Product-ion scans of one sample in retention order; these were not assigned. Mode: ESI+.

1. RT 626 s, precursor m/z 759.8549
117.0893=1
325.2158=1
339.8980=1
363.9259=1
757.6186=64
757.8633=4
758.1955=6
759.8561=100

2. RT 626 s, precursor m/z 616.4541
245.9380=5
247.9318=4
277.2270=5
331.9529=5
349.9614=4
373.9603=6
393.9677=7
540.0006=9
613.4175=5
616.4528=100

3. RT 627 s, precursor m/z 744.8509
99.0797=5
448.2997=5
525.3444=4
563.3633=5
711.4794=4
725.4967=11
725.8299=4
726.1618=7
743.1882=11
744.8444=100

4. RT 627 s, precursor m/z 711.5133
260.1866=6
389.2619=5
681.9368=5
696.2239=5
707.9915=6
708.4977=7
709.0273=5
709.2397=7
709.5316=5
711.5132=100

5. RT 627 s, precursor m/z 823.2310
306.8676=4
364.1260=4
598.9069=4
778.9659=4
819.5450=6
820.5682=5
820.8956=5
821.2399=10
821.5803=9
823.2274=100

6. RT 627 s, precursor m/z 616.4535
123.0397=3
183.9525=3
269.9348=3
274.9268=3
331.9526=4
532.0350=4
540.0047=8
558.0089=3
614.4504=3
616.4508=100

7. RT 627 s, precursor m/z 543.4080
101.0676=6
117.0851=5
195.0528=5
222.1862=6
223.0858=8
270.9495=7
385.9804=5
436.8464=5
484.5291=7
543.4067=100

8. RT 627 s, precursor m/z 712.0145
343.2661=7
648.4358=5
670.7001=8
679.4739=5
709.4992=6
709.5406=6
710.0444=7
710.2070=5
710.4952=9
712.0146=100

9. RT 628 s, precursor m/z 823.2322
87.0517=6
115.0722=6
418.3044=6
460.2902=8
745.1804=7
759.8517=5
775.5234=6
785.4774=6
821.5743=26
823.2306=100

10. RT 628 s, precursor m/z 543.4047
90.9768=4
184.0002=3
237.1203=4
412.2337=3
414.2458=3
483.3386=4
541.2055=4
541.3037=4
541.3412=4
543.4033=100

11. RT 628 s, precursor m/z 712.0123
175.1326=7
389.2448=7
659.5353=5
708.9988=7
709.0529=5
709.4940=9
709.5529=6
710.0412=7
710.4988=6
712.0164=100

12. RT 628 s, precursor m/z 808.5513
759.8453=7
760.5143=7
802.9409=5
804.2111=8
804.5493=6
804.7967=6
805.6008=5
806.5696=32
806.8941=6
808.5541=100

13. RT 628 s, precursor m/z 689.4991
328.2472=8
409.2599=7
439.2727=8
487.3306=8
579.3948=8
683.1537=8
686.4582=11
686.8090=11
687.4853=23
689.4966=100

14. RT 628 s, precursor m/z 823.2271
219.0571=5
439.2985=4
463.9751=4
485.2531=4
505.3242=6
525.3511=5
677.4466=4
811.6677=4
821.5692=7
823.2313=100

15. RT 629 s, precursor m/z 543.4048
189.0329=2
200.9454=2
233.0200=3
291.2413=4
349.2759=2
408.2208=3
435.0093=3
541.2386=6
541.3419=5
543.4031=100

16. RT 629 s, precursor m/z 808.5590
99.0778=5
117.0907=5
205.1305=5
760.1916=6
768.0264=6
804.5547=8
805.8834=6
806.5751=20
806.9024=8
808.5522=100

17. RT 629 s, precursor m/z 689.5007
131.9640=6
162.0405=6
221.1427=7
308.1607=6
453.2964=6
538.0021=10
686.4462=16
687.1351=9
687.4720=9
689.4984=100

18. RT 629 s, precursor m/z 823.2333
215.1607=4
273.1603=3
433.2726=3
642.9210=3
744.8813=3
774.2070=4
819.2336=5
821.2437=4
821.5734=7
823.2334=100

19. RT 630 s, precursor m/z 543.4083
176.0199=1
180.8999=2
195.1010=1
308.1559=1
458.1113=1
486.4170=2
524.8995=1
540.5517=1
541.2226=2
543.4070=100

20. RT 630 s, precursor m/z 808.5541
313.2005=4
373.9215=3
397.9350=4
737.5246=4
759.8527=6
803.9246=5
804.5678=7
806.5692=22
806.9039=9
808.5515=100

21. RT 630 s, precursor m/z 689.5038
292.2300=11
321.2542=12
527.3396=7
686.4337=21
686.4770=7
687.0250=8
687.1227=7
687.4579=12
687.5041=13
689.4958=100

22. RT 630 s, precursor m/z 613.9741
244.1659=38
277.2262=100
335.7795=31
393.2917=29
447.0260=35
605.4628=38
611.9016=48
612.1578=76
612.4079=56
613.9816=33
